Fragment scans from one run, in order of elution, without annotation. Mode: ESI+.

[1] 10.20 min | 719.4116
103.036 <48.6>,
201.184 <40.0>,
220.137 <44.8>,
257.217 <44.8>,
351.278 <56.2>,
360.324 <45.7>,
374.235 <40.0>,
387.112 <39.1>,
391.242 <41.9>,
419.258 <41.0>,
421.228 <44.8>,
441.113 <57.2>,
441.245 <85.8>,
444.862 <45.7>,
447.910 <100.0>,
477.026 <40.0>,
503.865 <39.1>,
519.287 <74.3>,
520.297 <53.3>,
563.359 <44.8>,
580.011 <41.0>,
582.774 <52.4>,
583.885 <39.1>,
626.789 <49.6>,
642.711 <41.0>,
716.557 <87.6>,
716.787 <80.0>,
717.801 <71.5>

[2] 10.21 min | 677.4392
135.082 <39.0>,
186.088 <44.0>,
221.118 <41.0>,
226.948 <75.0>,
236.102 <44.0>,
252.882 <42.0>,
256.857 <43.0>,
257.303 <38.0>,
336.971 <38.0>,
338.342 <95.0>,
339.364 <43.0>,
401.100 <46.0>,
401.239 <39.0>,
403.238 <55.0>,
426.221 <39.0>,
428.220 <56.0>,
443.935 <44.0>,
477.278 <100.0>,
479.289 <39.0>,
507.311 <52.0>,
515.035 <43.0>,
563.402 <41.0>,
578.373 <42.0>,
609.396 <48.0>,
610.920 <40.0>,
673.431 <39.0>,
673.491 <39.0>,
675.465 <74.0>

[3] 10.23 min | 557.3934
173.153 <13.8>,
185.087 <14.8>,
203.059 <12.8>,
207.080 <15.8>,
226.956 <12.8>,
253.874 <12.8>,
261.080 <13.4>,
284.301 <13.1>,
285.302 <17.5>,
341.343 <13.4>,
352.893 <12.4>,
354.897 <14.1>,
355.110 <100.0>,
356.112 <17.8>,
356.151 <16.4>,
420.869 <14.1>,
421.902 <12.8>,
444.187 <35.6>,
465.527 <12.4>,
489.185 <14.4>,
494.113 <14.1>,
503.740 <13.4>,
518.174 <13.8>,
553.882 <18.5>,
554.383 <13.1>,
554.585 <15.1>,
554.874 <15.4>,
555.831 <19.1>

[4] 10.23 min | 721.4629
158.962 <54.7>,
161.065 <29.7>,
193.193 <27.7>,
226.952 <34.5>,
229.191 <31.8>,
285.243 <37.1>,
311.290 <25.7>,
316.844 <27.0>,
331.174 <25.0>,
334.164 <26.3>,
335.260 <36.5>,
378.895 <25.7>,
388.852 <35.8>,
441.241 <57.4>,
446.870 <32.4>,
447.914 <31.1>,
494.573 <26.3>,
495.273 <28.4>,
497.307 <28.4>,
508.598 <27.0>,
509.284 <25.0>,
520.310 <29.7>,
559.427 <29.0>,
582.870 <27.0>,
673.454 <30.4>,
719.398 <26.3>,
719.473 <100.0>,
719.812 <87.2>

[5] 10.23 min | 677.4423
101.054 <31.8>,
129.041 <40.3>,
226.948 <48.8>,
237.106 <34.1>,
242.254 <31.8>,
257.073 <37.2>,
257.268 <38.0>,
276.053 <39.5>,
303.153 <36.4>,
303.188 <31.8>,
315.203 <36.4>,
338.345 <58.1>,
345.173 <43.4>,
349.167 <33.3>,
402.803 <32.6>,
423.223 <34.1>,
430.913 <31.8>,
436.312 <34.1>,
440.290 <34.1>,
533.353 <31.8>,
534.153 <48.0>,
559.361 <38.0>,
608.846 <45.0>,
614.308 <32.6>,
675.452 <58.9>,
675.495 <39.5>,
675.620 <34.9>,
677.437 <100.0>

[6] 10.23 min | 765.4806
109.100 <19.5>,
135.114 <18.1>,
147.117 <26.5>,
155.104 <20.6>,
173.040 <22.0>,
197.003 <20.6>,
226.952 <41.1>,
275.204 <28.2>,
276.207 <22.3>,
282.284 <25.4>,
285.241 <19.5>,
313.277 <45.6>,
314.279 <29.3>,
342.370 <19.5>,
349.238 <23.7>,
362.927 <21.3>,
419.009 <18.5>,
430.920 <23.0>,
453.358 <19.5>,
469.277 <19.9>,
470.275 <24.7>,
522.602 <23.4>,
523.608 <27.2>,
587.468 <100.0>,
588.472 <51.9>,
605.471 <45.3>,
606.484 <31.7>,
763.503 <81.2>

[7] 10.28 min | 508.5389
157.107 <69.9>,
190.901 <56.2>,
204.016 <64.4>,
209.116 <80.8>,
256.259 <63.0>,
257.096 <49.3>,
282.314 <56.2>,
306.147 <57.5>,
331.225 <56.2>,
373.935 <54.8>,
395.212 <49.3>,
410.847 <57.5>,
411.337 <100.0>,
421.236 <43.8>,
430.327 <47.9>,
430.922 <50.7>,
439.157 <43.8>,
442.884 <47.9>,
444.313 <53.4>,
444.510 <73.9>,
446.244 <56.2>,
448.424 <50.7>,
469.309 <47.9>,
474.310 <64.4>,
492.443 <47.9>,
493.561 <53.4>,
506.367 <60.3>,
506.582 <73.9>

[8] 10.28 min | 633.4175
130.978 <20.3>,
142.057 <15.4>,
158.967 <48.5>,
162.102 <24.8>,
171.964 <16.2>,
205.115 <15.4>,
208.107 <15.8>,
226.952 <100.0>,
228.957 <24.4>,
243.942 <17.3>,
252.873 <20.7>,
267.261 <15.8>,
287.153 <17.3>,
313.270 <16.9>,
359.271 <19.9>,
362.924 <97.8>,
363.926 <15.4>,
375.144 <15.8>,
382.312 <17.7>,
388.237 <24.1>,
424.896 <16.5>,
430.917 <44.0>,
431.919 <17.3>,
498.892 <19.6>,
567.488 <17.7>,
612.431 <17.3>,
614.477 <19.2>,
631.425 <16.9>

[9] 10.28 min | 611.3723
165.090 <57.3>,
181.081 <49.3>,
200.956 <52.0>,
226.949 <80.0>,
252.879 <53.3>,
265.958 <57.3>,
272.196 <66.6>,
278.233 <77.3>,
286.236 <54.6>,
308.901 <53.3>,
310.908 <53.3>,
331.182 <82.6>,
336.921 <100.0>,
345.226 <69.3>,
411.117 <56.0>,
412.344 <48.0>,
427.114 <58.7>,
456.977 <64.0>,
474.939 <52.0>,
541.436 <53.3>,
548.306 <58.7>,
582.391 <49.3>,
603.893 <57.3>,
607.850 <62.7>,
608.633 <53.3>,
609.100 <53.3>,
609.387 <60.0>,
609.726 <83.9>

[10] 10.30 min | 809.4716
185.038 <6.9>,
226.951 <12.1>,
239.233 <7.2>,
301.090 <7.1>,
315.100 <12.7>,
360.098 <7.2>,
371.169 <11.2>,
443.182 <7.6>,
497.310 <31.9>,
498.309 <17.3>,
505.231 <7.3>,
569.326 <26.6>,
570.336 <13.1>,
625.390 <8.7>,
679.433 <6.9>,
680.447 <12.2>,
681.418 <11.8>,
682.418 <11.6>,
707.432 <7.0>,
709.461 <6.9>,
721.448 <74.7>,
722.451 <34.4>,
723.455 <11.3>,
761.475 <21.5>,
762.480 <16.1>,
791.526 <18.8>,
792.526 <7.2>,
807.521 <100.0>

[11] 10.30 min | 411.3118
105.070 <64.4>,
137.029 <79.6>,
149.132 <67.8>,
185.060 <88.1>,
302.143 <66.1>,
317.787 <91.5>,
343.140 <100.0>,
371.169 <86.4>,
376.718 <79.6>,
380.326 <69.5>,
393.280 <66.1>,
409.030 <67.8>,
409.472 <62.7>

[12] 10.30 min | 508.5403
123.050 <52.7>,
130.126 <56.8>,
158.958 <55.4>,
256.296 <54.0>,
270.315 <79.8>,
276.126 <58.1>,
284.298 <54.0>,
306.892 <55.4>,
308.894 <55.4>,
310.171 <68.9>,
331.272 <62.2>,
369.420 <62.2>,
371.163 <100.0>,
393.284 <55.4>,
409.915 <52.7>,
411.359 <58.1>,
413.276 <71.7>,
413.950 <67.6>,
424.146 <55.4>,
427.290 <98.7>,
437.394 <58.1>,
441.248 <52.7>,
442.373 <56.8>,
444.317 <54.0>,
491.539 <70.3>,
505.319 <66.2>,
505.815 <58.1>,
506.571 <83.8>

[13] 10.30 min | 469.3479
158.963 <12.2>,
190.890 <16.9>,
264.930 <14.9>,
270.301 <12.2>,
301.144 <14.9>,
322.144 <15.2>,
425.310 <12.2>,
431.211 <11.8>,
438.364 <11.8>,
466.318 <16.2>,
466.533 <100.0>,
466.825 <13.8>,
467.286 <17.2>,
467.381 <13.8>,
467.538 <71.9>

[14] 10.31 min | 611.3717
116.096 <52.4>,
149.132 <48.8>,
252.070 <53.7>,
263.168 <45.1>,
275.125 <45.1>,
313.267 <59.7>,
336.928 <98.8>,
362.920 <67.1>,
375.214 <53.7>,
389.241 <47.6>,
405.925 <52.4>,
407.241 <51.2>,
478.845 <56.1>,
478.911 <56.1>,
513.326 <56.1>,
546.229 <53.7>,
576.385 <51.2>,
579.370 <75.6>,
582.842 <51.2>,
591.720 <46.3>,
596.721 <100.0>,
608.407 <54.9>,
608.473 <53.7>,
608.937 <83.0>,
609.377 <80.5>,
609.407 <85.4>,
609.451 <61.0>,
609.765 <56.1>

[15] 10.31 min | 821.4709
147.117 <40.3>,
189.086 <42.7>,
199.031 <33.9>,
199.053 <43.5>,
244.209 <33.9>,
261.228 <36.3>,
267.118 <40.3>,
297.203 <33.0>,
313.275 <100.0>,
314.271 <40.3>,
315.096 <35.5>,
324.050 <47.6>,
334.274 <37.1>,
350.216 <46.8>,
352.268 <34.7>,
369.236 <33.0>,
395.303 <37.9>,
437.182 <33.9>,
451.222 <34.7>,
498.313 <43.5>,
545.286 <40.3>,
566.313 <36.3>,
567.334 <43.5>,
682.512 <33.0>,
686.401 <33.9>,
743.653 <35.5>,
791.541 <33.9>,
800.506 <37.1>

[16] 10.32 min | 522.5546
122.100 <27.0>,
179.193 <23.8>,
185.892 <30.8>,
268.140 <25.4>,
270.272 <23.2>,
270.316 <100.0>,
281.219 <24.3>,
289.189 <23.2>,
313.302 <28.7>,
321.869 <24.9>,
322.201 <24.9>,
362.306 <21.6>,
364.274 <22.2>,
383.262 <23.8>,
388.851 <29.7>,
389.261 <28.7>,
403.239 <24.3>,
409.247 <22.2>,
414.079 <21.6>,
453.162 <22.7>,
477.140 <26.5>,
487.266 <37.8>,
492.551 <24.9>,
507.405 <42.7>,
519.317 <25.4>,
519.362 <22.2>,
520.216 <30.3>,
520.576 <67.6>

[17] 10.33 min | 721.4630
165.090 <67.7>,
174.131 <67.7>,
183.063 <82.3>,
219.140 <93.5>,
245.012 <67.7>,
259.113 <69.3>,
262.094 <72.6>,
265.160 <69.3>,
323.316 <67.7>,
331.174 <87.1>,
351.193 <71.0>,
358.713 <87.1>,
385.255 <79.0>,
397.192 <69.3>,
397.267 <72.6>,
430.819 <71.0>,
456.394 <69.3>,
469.249 <72.6>,
480.547 <100.0>,
501.296 <79.0>,
505.314 <74.2>,
510.251 <75.8>,
590.651 <85.5>,
684.020 <93.5>,
718.813 <77.4>,
719.465 <98.4>,
719.611 <75.8>,
719.828 <87.1>

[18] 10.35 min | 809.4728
185.041 <9.2>,
301.090 <17.3>,
315.104 <10.3>,
335.217 <11.6>,
373.109 <20.3>,
377.265 <13.2>,
385.184 <21.9>,
387.124 <10.6>,
497.307 <65.9>,
498.310 <19.1>,
553.296 <10.6>,
569.330 <36.2>,
570.333 <21.2>,
583.346 <17.1>,
611.375 <10.6>,
625.390 <18.2>,
639.408 <19.6>,
640.412 <10.4>,
669.415 <15.0>,
672.407 <19.7>,
680.445 <12.0>,
681.433 <9.2>,
721.450 <100.0>,
722.453 <49.9>,
723.456 <13.8>,
791.525 <35.9>,
792.531 <25.8>,
807.521 <26.0>

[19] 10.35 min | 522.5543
130.160 <29.1>,
142.948 <24.2>,
184.892 <33.9>,
235.131 <24.8>,
242.245 <33.9>,
250.191 <29.1>,
265.738 <27.3>,
268.267 <33.3>,
270.314 <89.1>,
271.314 <50.3>,
320.866 <31.5>,
322.008 <24.2>,
322.215 <25.4>,
363.208 <24.8>,
371.158 <24.2>,
390.271 <24.8>,
419.275 <24.8>,
422.348 <35.2>,
437.244 <24.2>,
448.218 <27.3>,
449.833 <24.2>,
451.252 <24.8>,
459.409 <24.8>,
486.658 <30.3>,
487.268 <49.7>,
489.259 <31.5>,
519.566 <35.7>,
520.578 <100.0>

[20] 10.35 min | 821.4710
174.139 <42.1>,
226.948 <61.4>,
231.033 <34.5>,
233.222 <35.2>,
242.933 <31.7>,
251.202 <31.0>,
259.200 <37.2>,
287.686 <33.1>,
313.296 <31.7>,
346.188 <30.3>,
362.931 <30.3>,
415.153 <37.9>,
447.915 <31.7>,
509.270 <37.2>,
511.320 <37.9>,
522.314 <31.0>,
523.602 <37.2>,
565.296 <100.0>,
591.501 <45.5>,
604.392 <33.8>,
614.758 <35.8>,
618.835 <35.2>,
623.104 <33.1>,
722.441 <30.3>,
732.054 <39.3>,
785.543 <31.0>,
817.012 <35.2>,
819.583 <35.8>

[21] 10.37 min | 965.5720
225.875 <11.1>,
226.950 <9.6>,
232.948 <10.9>,
251.123 <8.7>,
301.213 <9.1>,
327.016 <8.7>,
345.024 <23.5>,
349.227 <9.2>,
385.009 <14.4>,
403.079 <8.7>,
479.577 <11.7>,
494.564 <15.9>,
540.890 <10.9>,
605.234 <14.6>,
623.239 <9.9>,
639.235 <9.9>,
695.964 <10.4>,
767.359 <17.3>,
835.513 <100.0>,
836.390 <10.9>,
836.518 <19.3>,
837.517 <20.0>,
897.476 <9.4>,
917.461 <26.5>,
918.465 <17.1>,
919.476 <11.6>,
963.467 <14.1>,
963.715 <8.7>

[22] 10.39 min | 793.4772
173.132 <18.8>,
184.895 <25.4>,
226.953 <15.5>,
239.231 <15.5>,
242.926 <24.4>,
298.917 <16.2>,
306.886 <15.8>,
313.273 <33.0>,
320.229 <19.1>,
372.390 <17.8>,
392.148 <17.5>,
477.275 <16.2>,
494.566 <21.8>,
497.309 <100.0>,
498.306 <66.0>,
499.313 <16.8>,
514.882 <15.5>,
534.265 <19.5>,
537.298 <84.8>,
538.307 <20.5>,
592.821 <20.5>,
631.491 <18.1>,
659.253 <16.5>,
679.417 <15.8>,
768.836 <15.5>,
789.515 <25.7>,
790.516 <33.7>,
791.524 <43.6>

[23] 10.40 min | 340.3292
95.090 <24.9>,
97.105 <24.9>,
111.083 <24.9>,
111.110 <27.8>,
123.116 <20.8>,
130.119 <34.7>,
142.116 <22.5>,
149.137 <24.3>,
181.162 <26.0>,
184.169 <38.2>,
207.089 <24.3>,
225.256 <20.2>,
226.216 <30.1>,
240.264 <27.8>,
268.264 <25.4>,
282.759 <30.1>,
296.199 <26.6>,
299.179 <26.6>,
303.299 <16.8>,
304.315 <28.3>,
318.920 <23.1>,
321.317 <95.9>,
338.178 <25.4>,
338.339 <100.0>

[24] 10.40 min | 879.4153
158.961 <55.7>,
186.955 <39.3>,
197.071 <37.9>,
226.950 <72.2>,
299.076 <51.5>,
314.275 <42.9>,
315.246 <37.2>,
345.149 <35.7>,
371.173 <37.2>,
418.208 <36.4>,
475.325 <45.7>,
494.571 <95.7>,
522.590 <36.4>,
537.297 <42.2>,
555.936 <38.6>,
583.248 <70.0>,
721.460 <66.4>,
722.429 <52.1>,
730.493 <37.9>,
775.514 <67.2>,
791.556 <37.2>,
792.562 <37.9>,
809.531 <100.0>,
831.519 <72.2>,
875.591 <55.0>,
876.593 <36.4>,
877.468 <73.6>,
877.598 <96.5>

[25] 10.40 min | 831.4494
147.079 <5.6>,
149.059 <5.8>,
175.130 <6.9>,
189.110 <6.2>,
216.128 <6.6>,
216.925 <5.6>,
220.942 <5.8>,
226.949 <11.4>,
249.183 <6.2>,
261.228 <5.4>,
273.162 <5.6>,
313.273 <14.4>,
315.101 <5.6>,
430.916 <6.6>,
494.564 <100.0>,
495.567 <22.6>,
496.574 <9.3>,
497.419 <6.2>,
509.254 <5.4>,
551.282 <6.4>,
553.302 <8.7>,
575.272 <10.0>,
589.499 <7.2>,
595.346 <5.6>,
656.425 <5.6>,
705.431 <5.9>,
733.470 <5.4>,
765.554 <9.2>

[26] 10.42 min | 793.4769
164.918 <12.6>,
226.954 <20.0>,
244.091 <13.3>,
301.104 <9.8>,
313.275 <22.1>,
315.189 <11.9>,
339.304 <9.2>,
355.123 <10.4>,
375.257 <10.2>,
443.190 <10.9>,
475.332 <9.7>,
494.571 <17.3>,
497.308 <100.0>,
498.310 <28.3>,
499.314 <11.1>,
519.290 <11.1>,
521.205 <9.7>,
535.291 <10.9>,
537.302 <29.2>,
592.813 <13.3>,
631.495 <15.5>,
724.515 <12.4>,
783.337 <9.3>,
789.522 <25.4>,
789.588 <13.1>,
790.519 <29.7>,
790.730 <10.7>,
791.533 <26.6>

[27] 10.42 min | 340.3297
93.067 <24.3>,
114.087 <21.3>,
121.095 <21.3>,
138.033 <20.7>,
156.141 <22.5>,
169.188 <30.8>,
227.229 <22.5>,
228.235 <20.7>,
300.361 <20.7>,
318.309 <21.3>,
321.311 <76.3>,
322.321 <20.1>,
338.193 <30.8>,
338.340 <100.0>

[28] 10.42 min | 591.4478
212.116 <11.8>,
243.125 <9.9>,
243.215 <9.9>,
250.251 <9.0>,
252.881 <15.5>,
257.246 <9.4>,
261.220 <13.4>,
307.155 <9.5>,
308.943 <9.5>,
313.274 <29.4>,
335.264 <30.3>,
344.229 <9.0>,
388.856 <11.8>,
388.947 <12.6>,
411.347 <8.6>,
440.154 <10.3>,
460.228 <11.8>,
494.567 <22.1>,
518.144 <9.0>,
538.584 <9.2>,
570.063 <9.4>,
573.477 <11.8>,
576.615 <9.2>,
588.366 <13.7>,
589.342 <9.2>,
589.385 <11.1>,
589.444 <100.0>,
591.454 <13.7>

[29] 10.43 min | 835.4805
158.962 <14.5>,
226.952 <39.6>,
281.005 <10.8>,
294.947 <15.6>,
305.251 <11.5>,
313.277 <15.4>,
322.155 <11.2>,
343.085 <10.8>,
349.164 <11.0>,
362.919 <19.6>,
373.111 <16.5>,
429.165 <11.0>,
430.912 <18.1>,
494.565 <100.0>,
495.563 <66.3>,
498.301 <18.5>,
566.898 <17.8>,
569.328 <13.9>,
589.485 <11.0>,
590.481 <11.0>,
613.480 <14.1>,
700.434 <11.9>,
702.858 <13.4>,
705.417 <12.3>,
748.484 <12.6>,
789.518 <12.6>,
833.492 <15.2>,
833.541 <12.6>

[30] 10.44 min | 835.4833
158.966 <17.1>,
226.952 <42.4>,
243.945 <12.7>,
344.144 <12.7>,
347.159 <12.2>,
362.933 <14.3>,
413.224 <12.7>,
446.859 <12.2>,
494.566 <100.0>,
495.575 <33.0>,
496.564 <12.4>,
499.254 <17.1>,
523.310 <13.4>,
539.309 <13.8>,
554.309 <24.2>,
569.329 <36.4>,
590.482 <14.8>,
607.488 <23.7>,
667.446 <12.0>,
683.449 <15.2>,
702.862 <32.5>,
747.467 <13.1>,
765.501 <16.6>,
770.849 <14.1>,
817.537 <17.3>,
818.544 <28.1>,
831.562 <16.4>,
833.509 <20.3>

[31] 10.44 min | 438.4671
186.912 <59.1>,
223.168 <63.6>,
226.950 <75.8>,
252.871 <71.2>,
263.127 <62.1>,
285.177 <65.2>,
286.307 <77.3>,
324.363 <75.8>,
330.824 <60.6>,
340.363 <100.0>,
358.152 <74.2>,
369.153 <54.5>,
371.169 <62.1>,
372.164 <62.1>,
393.257 <68.2>,
408.250 <60.6>,
436.216 <57.6>

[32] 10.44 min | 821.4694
186.903 <48.3>,
211.071 <46.1>,
226.948 <71.9>,
262.040 <43.8>,
290.213 <48.3>,
318.065 <43.8>,
335.258 <58.5>,
339.322 <49.5>,
425.085 <46.1>,
456.829 <47.2>,
467.243 <45.0>,
468.522 <67.4>,
475.319 <45.0>,
480.554 <47.2>,
495.569 <97.8>,
497.300 <45.0>,
509.271 <50.6>,
538.312 <43.8>,
540.322 <43.8>,
553.355 <49.5>,
560.875 <48.3>,
565.302 <100.0>,
642.149 <47.2>,
682.438 <45.0>,
697.371 <50.6>,
765.524 <49.5>,
789.515 <59.5>,
819.470 <57.3>

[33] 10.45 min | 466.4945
149.021 <53.6>,
155.104 <69.5>,
158.964 <56.5>,
181.028 <73.9>,
187.026 <60.9>,
220.974 <68.1>,
226.947 <53.6>,
237.150 <56.5>,
264.245 <68.1>,
279.157 <60.9>,
293.170 <55.0>,
326.916 <56.5>,
332.730 <63.8>,
335.116 <50.7>,
342.190 <56.5>,
353.865 <63.8>,
370.714 <55.0>,
397.229 <58.0>,
407.294 <63.8>,
425.139 <56.5>,
426.239 <50.7>,
428.975 <50.7>,
439.345 <59.4>,
455.328 <59.4>,
463.299 <100.0>,
464.237 <75.3>,
464.272 <66.6>,
464.317 <52.2>

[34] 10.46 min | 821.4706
143.034 <12.7>,
158.963 <16.3>,
172.120 <12.7>,
226.950 <18.5>,
313.274 <23.6>,
349.234 <15.1>,
350.234 <15.4>,
396.971 <13.8>,
467.244 <18.9>,
494.555 <14.9>,
495.289 <12.7>,
496.577 <12.5>,
509.273 <18.0>,
510.279 <14.5>,
565.298 <100.0>,
566.300 <43.6>,
567.310 <17.1>,
583.318 <12.9>,
630.263 <13.6>,
723.467 <21.8>,
724.464 <13.6>,
763.807 <12.7>,
789.502 <14.9>,
791.529 <14.3>,
798.818 <12.2>,
819.409 <12.2>,
819.494 <16.5>,
819.560 <15.6>

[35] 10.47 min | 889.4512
100.132 <4.7>,
165.093 <4.5>,
270.066 <4.5>,
362.932 <6.6>,
431.927 <4.4>,
494.572 <7.0>,
495.323 <4.1>,
495.566 <5.4>,
496.579 <3.9>,
505.342 <4.2>,
522.608 <5.9>,
523.605 <6.4>,
583.263 <8.3>,
605.295 <4.1>,
608.479 <3.9>,
610.140 <4.4>,
748.399 <4.1>,
767.357 <8.3>,
775.444 <4.1>,
816.540 <5.6>,
821.537 <100.0>,
822.538 <57.2>,
823.542 <16.4>,
824.551 <5.7>,
843.517 <17.2>,
844.533 <12.4>,
877.525 <4.6>,
885.562 <6.2>

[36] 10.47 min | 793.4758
119.085 <28.1>,
164.919 <23.2>,
175.138 <28.6>,
206.100 <33.5>,
218.926 <23.2>,
226.954 <33.5>,
269.178 <26.6>,
309.237 <25.1>,
313.271 <43.3>,
317.214 <23.6>,
330.111 <26.1>,
385.197 <26.1>,
404.315 <23.6>,
417.147 <23.2>,
443.153 <26.1>,
497.303 <52.7>,
509.744 <26.6>,
523.594 <27.1>,
534.330 <30.0>,
538.315 <28.6>,
591.513 <24.6>,
592.815 <37.9>,
597.301 <30.6>,
678.429 <32.5>,
770.864 <23.2>,
789.522 <38.9>,
790.553 <82.8>,
791.523 <100.0>

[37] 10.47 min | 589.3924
95.090 <37.0>,
115.112 <45.4>,
142.962 <38.0>,
149.094 <39.8>,
158.969 <55.6>,
171.112 <36.1>,
180.146 <42.6>,
184.888 <36.1>,
191.111 <45.4>,
214.039 <36.1>,
250.172 <37.0>,
252.877 <38.9>,
314.279 <38.9>,
327.340 <44.4>,
338.164 <41.7>,
363.220 <45.4>,
388.849 <39.8>,
392.846 <36.1>,
444.267 <45.4>,
467.274 <38.9>,
494.560 <50.0>,
524.322 <40.7>,
555.829 <38.9>,
557.510 <57.4>,
586.433 <66.7>,
587.394 <41.7>,
587.472 <100.0>,
587.580 <52.8>

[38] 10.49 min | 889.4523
226.953 <4.3>,
280.172 <2.7>,
281.028 <2.6>,
346.266 <2.5>,
356.979 <2.3>,
366.225 <2.3>,
370.197 <2.6>,
379.287 <2.6>,
466.185 <2.5>,
494.567 <4.8>,
496.579 <2.8>,
514.228 <2.6>,
565.296 <6.4>,
583.239 <5.3>,
583.876 <2.7>,
592.420 <2.5>,
605.274 <3.0>,
767.365 <4.9>,
779.371 <2.3>,
820.491 <2.3>,
821.535 <100.0>,
822.540 <53.2>,
823.543 <10.8>,
824.550 <4.5>,
843.515 <15.0>,
844.530 <6.5>,
868.868 <2.3>,
887.575 <4.2>

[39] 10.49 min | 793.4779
133.071 <11.8>,
176.109 <12.6>,
201.164 <13.4>,
206.085 <14.2>,
226.953 <27.3>,
226.973 <19.0>,
229.137 <12.3>,
233.076 <12.6>,
313.276 <15.2>,
317.238 <15.8>,
320.863 <17.4>,
377.267 <11.8>,
388.880 <13.1>,
430.913 <12.6>,
471.290 <12.0>,
483.297 <11.8>,
492.298 <11.8>,
494.565 <27.5>,
497.300 <61.0>,
498.302 <18.2>,
531.403 <12.0>,
537.297 <13.6>,
617.395 <14.7>,
619.495 <21.9>,
789.504 <27.0>,
789.559 <27.3>,
790.535 <27.5>,
791.530 <100.0>

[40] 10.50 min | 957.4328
178.985 <6.2>,
218.919 <5.8>,
226.950 <9.9>,
270.095 <5.9>,
270.989 <6.3>,
352.907 <8.5>,
363.940 <6.8>,
419.870 <6.3>,
477.044 <6.1>,
485.250 <5.9>,
494.558 <7.0>,
497.091 <5.7>,
497.237 <5.7>,
524.034 <6.8>,
548.837 <6.5>,
565.287 <5.8>,
583.280 <5.4>,
601.206 <6.1>,
670.964 <6.1>,
733.443 <5.4>,
821.536 <100.0>,
822.537 <37.5>,
823.546 <15.3>,
876.663 <6.3>,
879.446 <6.1>,
911.509 <8.4>,
917.452 <8.0>,
954.691 <7.8>

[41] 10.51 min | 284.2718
99.115 <77.2>,
109.043 <77.2>,
109.099 <73.7>,
173.116 <71.9>,
212.206 <75.5>,
216.925 <61.4>,
220.016 <73.7>,
226.887 <80.7>,
243.883 <100.0>,
252.171 <77.2>,
261.891 <87.8>,
266.221 <63.2>,
266.285 <56.1>,
269.265 <70.2>,
279.732 <82.5>

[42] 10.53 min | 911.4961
122.140 <7.2>,
151.151 <7.6>,
158.971 <7.2>,
226.952 <27.0>,
228.944 <9.6>,
347.096 <10.5>,
488.732 <8.8>,
492.279 <7.4>,
494.494 <7.7>,
494.564 <100.0>,
495.567 <44.2>,
498.902 <13.1>,
522.595 <10.3>,
568.818 <7.7>,
597.377 <8.1>,
631.327 <29.7>,
631.386 <8.4>,
632.326 <13.1>,
672.082 <10.3>,
683.344 <12.7>,
684.749 <9.5>,
702.881 <8.6>,
741.353 <7.6>,
749.527 <10.3>,
771.499 <10.0>,
895.301 <8.3>,
907.573 <11.3>,
909.645 <18.7>

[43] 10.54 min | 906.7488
158.962 <30.1>,
198.007 <22.0>,
202.046 <25.6>,
226.952 <100.0>,
294.934 <33.2>,
341.126 <21.5>,
347.102 <22.0>,
362.929 <20.6>,
402.216 <20.2>,
416.208 <20.2>,
419.197 <19.7>,
430.905 <29.6>,
441.296 <33.2>,
489.288 <29.2>,
494.566 <37.2>,
495.729 <18.8>,
522.263 <19.7>,
582.861 <19.7>,
631.321 <19.7>,
632.336 <27.3>,
634.879 <19.3>,
641.481 <29.2>,
721.490 <24.7>,
770.844 <51.6>,
832.985 <21.1>,
857.540 <27.8>,
858.543 <32.3>,
903.610 <65.9>

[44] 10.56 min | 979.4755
200.952 <5.5>,
226.950 <22.6>,
329.174 <6.9>,
359.025 <5.5>,
362.929 <7.9>,
421.125 <7.4>,
461.120 <5.5>,
491.374 <6.7>,
495.571 <5.7>,
509.580 <5.5>,
574.026 <6.3>,
608.878 <5.5>,
631.330 <8.7>,
683.355 <8.6>,
702.877 <5.5>,
729.497 <5.5>,
749.518 <5.9>,
762.298 <5.5>,
765.361 <6.4>,
768.827 <7.6>,
818.096 <7.6>,
906.855 <6.7>,
911.564 <100.0>,
912.566 <31.2>,
913.565 <17.1>,
914.565 <7.4>,
933.543 <6.0>,
977.633 <8.8>

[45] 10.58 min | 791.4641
50.945 <20.5>,
72.905 <25.9>,
145.104 <22.6>,
157.059 <22.6>,
226.951 <32.2>,
236.999 <20.1>,
239.135 <23.8>,
243.940 <20.9>,
244.937 <20.5>,
259.116 <20.1>,
261.080 <25.5>,
279.090 <38.5>,
297.087 <19.7>,
313.271 <20.1>,
317.209 <38.5>,
495.290 <23.0>,
497.304 <99.6>,
498.317 <26.4>,
523.282 <19.7>,
535.287 <58.1>,
535.435 <22.2>,
536.303 <28.9>,
616.507 <20.1>,
630.483 <21.7>,
677.432 <27.2>,
729.534 <27.2>,
789.545 <100.0>,
789.698 <20.9>

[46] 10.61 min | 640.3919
131.094 <60.5>,
173.147 <46.2>,
214.155 <40.7>,
226.949 <100.0>,
277.148 <44.0>,
290.951 <44.0>,
313.279 <48.4>,
352.895 <45.1>,
371.155 <46.2>,
371.245 <42.9>,
405.323 <42.9>,
430.913 <53.9>,
435.186 <55.0>,
437.181 <49.5>,
507.413 <51.7>,
508.126 <42.9>,
524.370 <45.1>,
526.788 <41.8>,
533.077 <48.4>,
545.373 <41.8>,
557.339 <51.7>,
567.888 <42.9>,
599.406 <65.9>,
636.466 <50.6>,
637.421 <64.9>,
637.473 <50.6>,
637.953 <46.2>,
638.455 <42.9>

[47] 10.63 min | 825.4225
226.951 <3.0>,
242.930 <2.4>,
257.105 <1.6>,
276.212 <1.8>,
305.240 <1.8>,
313.275 <2.0>,
349.238 <2.0>,
477.248 <2.9>,
495.285 <3.2>,
497.305 <4.0>,
498.313 <2.5>,
499.316 <2.1>,
533.269 <11.0>,
534.277 <4.8>,
537.289 <1.9>,
557.367 <1.8>,
603.384 <1.8>,
622.437 <1.5>,
772.507 <1.6>,
788.958 <1.6>,
789.428 <1.8>,
789.512 <100.0>,
790.513 <59.4>,
791.517 <15.1>,
792.523 <4.8>,
821.537 <7.8>,
822.538 <12.1>,
823.545 <8.5>

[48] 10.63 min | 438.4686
145.814 <60.0>,
158.960 <50.0>,
175.038 <85.7>,
177.211 <50.0>,
214.254 <80.0>,
216.195 <57.1>,
221.118 <70.0>,
242.284 <100.0>,
253.883 <75.7>,
268.107 <67.1>,
270.315 <45.7>,
279.166 <72.9>,
295.230 <50.0>,
301.209 <54.3>,
311.915 <61.4>,
323.148 <57.1>,
357.141 <55.7>,
371.166 <92.8>,
372.224 <55.7>,
407.220 <84.3>,
409.862 <50.0>,
416.755 <57.1>,
431.781 <60.0>,
436.449 <50.0>,
436.536 <50.0>

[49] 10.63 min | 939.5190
133.066 <30.2>,
207.106 <33.1>,
226.953 <44.2>,
270.887 <25.6>,
275.131 <23.3>,
289.863 <29.1>,
357.120 <23.3>,
362.928 <58.1>,
416.176 <25.0>,
435.161 <23.3>,
438.526 <23.8>,
440.917 <26.8>,
454.075 <23.3>,
457.120 <25.0>,
472.361 <23.3>,
494.567 <36.1>,
522.593 <100.0>,
534.466 <23.3>,
566.889 <33.7>,
634.844 <26.8>,
639.412 <25.0>,
661.401 <39.0>,
750.435 <24.4>,
849.560 <28.5>,
852.480 <25.0>,
877.466 <32.0>,
906.851 <26.8>,
922.644 <29.7>

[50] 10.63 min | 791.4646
207.102 <18.2>,
226.950 <9.3>,
235.100 <9.1>,
240.127 <9.9>,
243.943 <13.0>,
279.087 <15.4>,
297.103 <11.1>,
305.173 <11.9>,
318.159 <9.3>,
335.256 <9.1>,
393.164 <8.9>,
409.254 <8.9>,
430.923 <10.9>,
494.561 <18.6>,
497.306 <46.2>,
498.309 <16.4>,
514.877 <13.0>,
535.290 <35.4>,
535.446 <11.3>,
589.509 <9.5>,
607.751 <9.5>,
617.398 <11.1>,
651.112 <11.1>,
659.415 <19.0>,
675.774 <11.9>,
729.514 <17.6>,
759.608 <10.1>,
789.545 <100.0>

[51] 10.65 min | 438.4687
99.133 <31.3>,
158.968 <53.6>,
186.218 <33.0>,
214.253 <58.0>,
239.151 <50.9>,
270.320 <36.6>,
278.236 <34.8>,
284.300 <37.5>,
305.120 <36.6>,
322.150 <45.5>,
326.821 <47.3>,
369.201 <36.6>,
371.158 <65.2>,
371.222 <38.4>,
372.164 <100.0>,
372.204 <38.4>,
373.161 <32.1>,
410.269 <36.6>,
415.854 <31.3>,
425.420 <32.1>,
433.341 <36.6>,
435.344 <33.0>,
435.896 <33.0>,
436.497 <31.3>

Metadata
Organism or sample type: Cyanobacteria
Acquired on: maXis
Preparation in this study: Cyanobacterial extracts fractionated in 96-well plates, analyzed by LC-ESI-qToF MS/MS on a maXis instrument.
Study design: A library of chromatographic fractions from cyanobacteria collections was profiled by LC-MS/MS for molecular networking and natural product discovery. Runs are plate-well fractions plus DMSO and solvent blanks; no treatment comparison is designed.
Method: LC-ESI-qToF MS/MS, maXis
Dataset: Cyanobacteria
